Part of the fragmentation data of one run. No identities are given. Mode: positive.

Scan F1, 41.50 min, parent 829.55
mass = [146.98,147.01,161.13,183.19,184.07,290.24,318.28,339.30,623.51,624.50,643.54,645.48,646.49,770.52,793.11,826.53,826.60,829.55]
y = [27,18,18,17,100,18,17,19,31,18,19,58,37,18,19,22,20,55]

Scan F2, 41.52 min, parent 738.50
mass = [95.08,111.11,121.11,203.20,238.48,293.25,311.26,558.48,560.50,597.48,598.48,599.58,667.54,730.04,735.49,736.49,738.43,738.50]
y = [33,40,32,34,33,36,59,49,33,86,61,32,81,32,80,58,33,100]

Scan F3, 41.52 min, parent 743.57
mass = [127.10,146.98,177.00,465.31,558.47,559.50,560.49,560.52,561.49,600.54,604.54,605.55,682.46,708.77,710.14,741.56,743.47,743.56]
y = [16,27,15,19,21,25,22,27,21,17,22,20,15,18,18,100,19,54]

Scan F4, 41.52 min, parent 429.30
mass = [114.82,129.99,135.47,149.07,174.12,184.57,207.99,271.22,325.20,327.81,331.26,341.35,384.26,389.21,426.21,427.30,429.30,429.37]
y = [36,67,34,25,31,32,36,41,26,25,34,25,40,31,25,64,100,35]

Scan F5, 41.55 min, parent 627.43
mass = [131.11,133.09,208.27,210.89,225.54,263.16,286.21,301.23,325.21,340.36,471.34,569.39,575.39,586.24,625.42,625.49,625.64,627.43]
y = [45,35,46,48,45,56,49,37,100,39,38,36,39,39,73,36,41,75]

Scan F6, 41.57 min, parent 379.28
mass = [97.26,109.10,125.31,160.67,171.05,195.07,195.61,271.26,310.58,343.11,357.96,376.32,377.16,377.20,377.33,379.16,379.28,379.34]
y = [27,24,20,21,24,18,18,20,23,18,20,23,23,21,24,19,100,65]

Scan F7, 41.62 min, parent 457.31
mass = [226.91,228.91,270.29,288.15,308.67,325.21,360.31,393.27,400.11,454.79,455.19,455.28,455.35,455.38,455.46,457.16,457.31,457.38]
y = [14,11,20,18,16,23,20,15,11,17,13,18,20,17,22,13,100,21]

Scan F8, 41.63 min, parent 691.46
mass = [184.07,264.06,317.41,336.21,404.35,436.26,545.47,554.38,584.90,620.92,641.71,687.47,687.59,687.95,687.98,689.57,689.63,691.46]
y = [83,33,21,28,25,25,22,21,21,24,21,51,23,23,28,44,21,100]

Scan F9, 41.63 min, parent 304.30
mass = [51.50,52.83,73.73,91.05,153.00,157.11,166.08,191.04,193.37,202.01,212.24,224.20,233.21,258.13,262.77,292.07,304.27,304.30]
y = [14,13,14,20,11,13,10,13,10,10,29,10,10,13,10,12,38,100]

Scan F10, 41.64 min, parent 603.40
mass = [65.80,96.57,146.99,186.91,210.49,250.18,318.18,325.21,325.83,326.22,326.28,327.21,374.30,447.14,570.84,600.40,601.40,603.41]
y = [9,9,7,8,7,7,7,100,8,19,8,8,9,7,9,8,7,33]

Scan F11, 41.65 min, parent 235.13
mass = [75.53,88.67,112.00,124.20,147.08,169.50,187.88,195.96,208.26,212.01,213.90,220.89,233.12,235.02,235.08,235.13]
y = [24,34,26,21,27,4,11,17,19,30,28,22,24,26,30,100]

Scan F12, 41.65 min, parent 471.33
mass = [90.94,116.05,215.24,223.12,255.72,261.13,324.11,391.32,403.28,413.25,428.17,468.16,468.92,469.32,469.37,471.23,471.33,471.41]
y = [25,17,20,24,13,19,19,13,21,11,24,17,18,16,22,18,100,15]

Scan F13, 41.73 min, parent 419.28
mass = [98.61,124.10,146.12,180.15,181.09,183.98,184.08,255.10,258.10,290.21,386.73,387.21,416.39,416.53,416.76,417.34,419.27,419.37]
y = [24,34,27,16,22,19,23,23,26,16,22,21,18,19,26,23,100,26]

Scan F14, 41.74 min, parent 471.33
mass = [139.07,175.05,217.30,289.69,352.12,372.28,389.33,401.25,425.18,462.12,465.22,468.30,469.09,469.31,469.33,469.39,471.12,471.33]
y = [34,33,39,35,36,40,40,36,42,44,50,37,51,53,65,39,51,100]

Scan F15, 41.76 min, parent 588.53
mass = [171.14,210.11,220.17,233.13,311.52,329.16,347.31,359.22,448.72,452.16,455.10,481.90,526.42,532.43,546.28,580.65,588.53,588.62]
y = [9,8,9,9,13,9,9,9,9,10,11,9,10,8,9,8,100,10]

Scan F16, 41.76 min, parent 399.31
mass = [122.87,127.03,184.07,185.06,216.19,245.23,256.14,265.96,268.42,306.51,315.20,346.56,379.32,379.87,397.28,397.31,399.21,399.31]
y = [15,13,11,15,13,11,19,16,16,16,13,11,20,10,11,13,46,100]

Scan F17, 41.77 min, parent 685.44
mass = [181.19,184.08,295.48,325.21,333.17,338.71,376.21,380.23,479.84,511.22,583.41,626.64,645.55,681.69,682.50,683.60,685.15,685.44]
y = [37,46,37,54,41,37,34,37,38,36,35,41,37,41,35,36,34,100]

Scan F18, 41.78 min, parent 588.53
mass = [95.09,389.18,431.32,449.28,489.29,506.29,517.42,531.43,561.53,564.23,585.40,586.16,586.99,588.41,588.46,588.53,588.84,588.87]
y = [11,8,10,11,8,9,9,10,9,8,13,8,10,10,10,100,11,8]

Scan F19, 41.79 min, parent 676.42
mass = [121.49,184.07,264.28,325.21,391.23,402.23,547.50,624.42,634.21,642.43,642.92,642.99,643.42,643.91,644.43,659.42,672.45,676.40]
y = [32,35,32,34,43,32,36,39,32,91,100,32,42,71,42,37,32,45]

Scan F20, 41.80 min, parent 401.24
mass = [50.62,137.08,158.28,160.11,210.09,251.45,251.90,304.27,312.30,357.20,358.30,381.39,399.10,399.21,399.27,399.31,401.24,401.35]
y = [18,23,17,19,22,21,18,25,18,21,20,21,19,42,17,44,100,26]

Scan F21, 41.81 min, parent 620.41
mass = [61.57,108.88,226.95,232.13,267.11,269.04,273.18,279.28,297.21,584.37,609.92,617.41,617.45,617.49,618.44,618.52,620.41,620.47]
y = [32,27,20,20,22,22,25,23,20,20,22,51,23,37,23,22,100,26]

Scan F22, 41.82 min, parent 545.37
mass = [141.08,143.07,189.05,264.28,267.13,273.17,333.09,379.29,393.15,432.28,499.35,542.88,543.32,543.36,543.46,545.30,545.36,545.44]
y = [27,27,29,32,38,29,32,37,25,27,27,25,46,51,40,32,100,54]

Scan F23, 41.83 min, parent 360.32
mass = [83.24,91.29,97.10,119.78,137.13,165.16,178.98,182.16,185.09,247.24,265.25,266.26,284.28,319.39,340.30,358.04,358.35,360.32]
y = [31,29,33,30,38,30,33,30,39,94,30,59,54,34,58,29,39,100]

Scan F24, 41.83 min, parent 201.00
mass = [69.00,108.41,114.49,121.20,130.97,132.97,139.13,145.71,148.98,149.68,150.97,158.97,160.97,161.97,170.07,178.99,199.00,201.00]
y = [20,19,22,20,29,15,16,21,100,17,67,33,37,19,15,27,41,20]

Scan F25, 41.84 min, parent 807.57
mass = [184.07,264.67,558.36,558.47,626.58,630.63,669.48,683.48,750.57,752.52,780.56,792.65,792.66,803.58,806.05,807.46,807.58,807.63]
y = [100,16,22,17,21,19,25,19,21,16,19,16,17,19,16,19,28,19]

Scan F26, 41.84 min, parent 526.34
mass = [144.08,184.07,274.18,312.09,313.27,325.25,382.31,401.27,420.29,459.28,495.27,508.52,523.61,523.64,524.36,526.17,526.29,526.34]
y = [34,34,32,25,28,21,27,26,21,21,33,26,40,27,33,29,27,100]

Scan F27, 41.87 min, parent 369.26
mass = [127.06,134.03,167.05,177.16,251.08,264.15,266.28,285.52,326.26,329.09,329.22,353.18,354.20,355.22,367.18,367.24,369.26,369.41]
y = [24,28,19,24,23,29,20,23,22,27,23,19,25,25,26,21,100,21]

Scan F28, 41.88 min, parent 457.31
mass = [122.05,129.98,194.09,271.14,292.99,333.75,360.33,377.27,388.22,393.26,396.33,419.24,455.30,455.34,455.40,457.14,457.21,457.31]
y = [33,22,21,21,23,22,22,24,29,26,29,24,32,20,32,23,30,100]

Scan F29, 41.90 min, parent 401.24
mass = [73.77,73.80,185.13,208.50,242.13,244.17,265.96,267.04,280.93,283.27,284.54,294.48,315.06,334.17,399.21,399.30,401.24,401.39]
y = [18,23,19,18,21,17,17,17,16,19,18,20,21,26,100,53,55,18]

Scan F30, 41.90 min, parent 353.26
mass = [46.41,51.83,111.08,172.11,217.09,245.30,247.25,267.02,269.18,295.27,320.22,331.30,333.32,351.17,351.64,353.20,353.26,353.57]
y = [14,34,30,34,31,33,34,34,12,27,16,52,25,21,26,29,100,17]

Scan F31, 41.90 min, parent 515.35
mass = [85.25,145.93,173.16,277.15,282.91,379.29,424.34,429.35,469.36,494.45,512.32,512.61,512.79,512.83,513.13,513.31,513.45,515.35]
y = [13,14,13,16,14,24,15,12,14,15,11,14,19,12,12,13,13,100]

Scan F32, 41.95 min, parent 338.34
mass = [93.07,111.09,111.12,135.00,135.12,177.16,219.44,221.22,237.21,240.23,254.24,282.28,301.28,311.16,317.07,321.31,338.26,338.34]
y = [17,22,16,20,20,22,17,16,17,19,14,16,14,14,14,27,15,100]

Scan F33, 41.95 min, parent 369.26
mass = [101.04,109.11,115.01,141.08,142.35,159.12,180.30,191.18,199.97,307.25,321.11,324.11,325.22,353.25,355.08,369.25,369.34,369.37]
y = [23,32,25,34,24,22,27,27,24,22,27,29,27,22,29,100,25,22]

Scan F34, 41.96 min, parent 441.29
mass = [139.14,172.12,174.12,220.02,294.33,371.16,373.21,375.23,392.30,438.30,438.80,439.34,439.77,441.12,441.30,441.34,441.35,441.40]
y = [31,24,29,27,26,27,26,36,32,34,26,26,27,25,100,41,44,29]

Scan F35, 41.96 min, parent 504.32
mass = [161.02,167.06,194.92,250.25,281.26,295.13,421.22,437.14,439.41,454.02,501.34,501.48,502.22,502.37,504.26,504.33,504.49,504.72]
y = [16,16,12,15,15,14,13,14,13,12,43,14,12,26,15,100,16,15]

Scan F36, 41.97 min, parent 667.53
mass = [264.28,270.99,304.94,311.30,325.21,341.30,409.14,435.18,461.15,519.34,635.37,656.40,664.44,664.93,665.45,665.52,665.56,667.53]
y = [29,22,24,21,20,37,23,24,24,21,21,22,100,68,41,30,21,70]

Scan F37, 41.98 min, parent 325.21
mass = [74.43,81.91,99.15,132.52,137.14,139.36,140.36,186.22,187.44,229.37,254.17,256.27,257.14,323.12,323.16,323.27,325.12,325.22]
y = [4,16,33,32,30,18,24,20,12,4,15,22,19,21,23,14,22,100]

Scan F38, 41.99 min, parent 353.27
mass = [53.14,96.44,98.57,113.05,119.00,120.48,135.10,139.92,147.02,184.08,198.15,246.02,263.20,284.23,295.29,331.29,338.34,353.26]
y = [7,12,10,10,7,7,11,8,10,9,6,9,7,8,7,8,9,100]

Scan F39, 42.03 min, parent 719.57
mass = [48.43,52.67,98.46,98.67,124.05,175.75,184.07,184.96,185.07,186.07,226.95,282.28,579.49,588.53,650.87,715.50,719.48,719.57]
y = [12,8,9,9,9,8,100,9,18,8,13,10,9,12,9,9,11,34]

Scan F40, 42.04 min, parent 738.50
mass = [214.33,226.96,233.80,311.26,510.93,556.50,558.49,560.50,597.49,598.49,667.52,667.58,668.53,683.51,684.48,735.49,736.49,738.50]
y = [24,27,24,35,28,24,38,29,33,22,32,35,23,33,23,100,50,57]

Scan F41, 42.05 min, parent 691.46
mass = [216.92,226.95,264.27,358.18,360.31,384.40,468.83,503.33,528.51,620.41,620.88,620.93,621.43,687.46,689.55,691.12,691.29,691.46]
y = [19,25,22,17,19,28,20,18,45,29,17,17,18,19,34,17,17,100]

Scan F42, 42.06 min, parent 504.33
mass = [137.12,175.04,204.96,227.95,227.99,278.18,284.30,406.26,434.62,439.31,449.27,463.43,501.35,501.38,502.30,502.34,502.39,504.33]
y = [25,35,24,25,24,26,30,31,32,25,26,30,56,32,25,47,39,100]

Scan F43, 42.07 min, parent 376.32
mass = [49.29,158.46,162.09,202.68,237.13,246.12,258.10,277.12,293.17,332.27,338.22,374.23,374.30,376.22,376.32,376.59]
y = [18,11,15,11,14,2,13,15,11,15,12,7,16,11,100,4]

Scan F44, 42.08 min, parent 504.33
mass = [115.20,119.67,136.11,143.09,173.14,247.01,272.50,395.23,401.27,437.22,469.32,487.28,490.92,501.35,502.33,502.39,504.33,504.41]
y = [26,31,24,26,23,26,27,27,24,28,33,27,25,42,38,47,100,25]

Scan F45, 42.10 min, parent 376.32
mass = [135.00,152.39,156.14,263.80,290.74,309.18,324.05,327.18,330.18,350.34,356.22,374.30,374.34,376.10,376.24,376.32,376.40,376.68]
y = [10,8,11,9,8,13,10,7,8,8,10,9,9,9,7,100,13,9]

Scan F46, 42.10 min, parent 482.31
mass = [58.43,79.69,125.00,148.98,172.12,173.12,267.02,295.22,359.50,382.10,421.32,439.13,440.07,441.30,480.37,482.04,482.31,482.36]
y = [21,24,19,33,20,20,17,26,24,20,21,26,19,18,22,34,100,24]

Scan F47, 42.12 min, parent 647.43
mass = [171.93,226.95,264.27,298.91,447.26,473.17,498.92,534.65,614.36,614.40,626.24,626.59,642.41,643.42,643.93,644.63,647.44,647.50]
y = [21,22,18,18,18,21,18,19,18,21,20,18,19,21,30,19,100,31]

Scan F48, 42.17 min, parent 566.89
mass = [98.54,132.49,158.97,226.95,240.96,252.28,264.27,265.27,325.20,362.92,433.02,498.36,532.96,548.54,548.66,549.55,550.53,564.86]
y = [19,20,44,22,20,27,100,31,19,31,20,20,19,58,19,39,19,20]

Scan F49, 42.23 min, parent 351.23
mass = [113.08,132.43,149.13,150.20,153.13,189.17,211.16,252.23,277.14,277.18,280.51,305.19,310.01,313.31,349.13,349.18,351.22,351.27]
y = [13,15,11,11,13,11,11,13,11,11,11,11,12,12,12,22,100,10]

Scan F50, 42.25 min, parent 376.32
mass = [132.02,133.02,157.67,167.72,215.08,224.12,238.04,251.12,252.62,252.65,255.23,262.06,292.16,302.53,323.12,334.91,359.07,376.32]
y = [4,3,5,4,4,4,4,3,4,3,4,4,4,4,3,3,4,100]

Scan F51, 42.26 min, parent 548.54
mass = [52.94,80.77,101.11,104.11,125.01,142.80,184.07,264.26,415.32,439.15,502.28,504.22,544.86,545.32,545.47,548.27,548.34,548.84]
y = [67,55,62,85,61,67,59,70,76,68,58,71,65,58,58,74,100,82]

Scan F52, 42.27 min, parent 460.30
mass = [130.04,226.89,334.16,351.22,395.31,397.18,412.31,415.30,419.19,422.31,439.37,457.31,457.35,458.23,458.32,458.37,460.30,460.34]
y = [17,20,23,24,22,18,18,18,19,19,17,70,28,18,19,22,100,17]

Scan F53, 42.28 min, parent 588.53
mass = [136.01,336.84,351.25,406.37,457.19,457.74,512.38,523.34,538.87,554.89,555.35,556.04,557.42,572.36,585.40,586.38,588.41,588.53]
y = [14,12,11,15,11,11,12,10,14,18,12,14,11,12,13,11,14,100]

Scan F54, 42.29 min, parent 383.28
mass = [108.84,151.12,214.46,235.16,265.27,287.19,297.93,315.17,326.29,374.76,380.29,380.32,381.21,381.28,381.32,383.17,383.22,383.28]
y = [27,20,17,26,27,23,18,26,16,18,19,28,22,24,20,20,28,100]

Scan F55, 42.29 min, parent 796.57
mass = [119.08,120.97,135.00,184.07,201.16,251.18,352.23,376.31,439.21,595.47,598.40,609.87,615.97,633.31,655.58,656.58,793.53,796.58]
y = [46,51,47,100,46,57,45,64,52,44,49,47,55,56,96,53,53,77]

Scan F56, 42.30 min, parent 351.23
mass = [118.69,119.09,175.25,184.07,235.20,236.87,244.52,251.24,301.31,305.12,309.78,319.30,345.50,349.19,349.26,349.31,351.23,351.34]
y = [10,9,7,7,9,7,9,8,11,7,8,11,7,8,10,7,100,9]

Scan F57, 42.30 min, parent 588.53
mass = [188.10,210.12,261.16,283.10,343.23,352.33,377.32,380.22,473.43,501.39,502.19,509.93,528.91,555.34,565.58,585.26,588.43,588.53]
y = [15,11,11,12,10,13,11,10,10,9,10,9,10,12,13,10,13,100]

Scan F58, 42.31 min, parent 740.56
mass = [121.10,184.08,339.28,344.89,376.32,558.49,559.49,583.39,596.19,597.49,598.50,655.34,688.17,737.51,737.53,738.51,740.45,740.56]
y = [17,18,25,16,18,17,23,17,16,44,22,16,16,17,17,21,18,100]

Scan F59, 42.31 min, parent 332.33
mass = [84.21,91.05,138.32,153.01,161.01,240.27,249.15,264.08,273.14,280.95,290.93,309.09,329.24,330.25,330.32,332.16,332.33,332.36]
y = [28,41,41,30,30,63,36,34,32,33,36,27,43,41,33,38,100,46]

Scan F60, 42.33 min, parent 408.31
mass = [62.57,93.15,125.00,135.01,164.11,184.07,192.14,206.15,220.17,221.18,222.18,236.15,236.19,250.18,251.19,264.21,266.17,337.71]
y = [21,21,21,25,25,52,21,31,35,45,37,35,21,100,71,23,42,23]

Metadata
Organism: Mus musculus
Acquired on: maXis
Run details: material: intestine
Project: Autism MIA mouse model 20140808
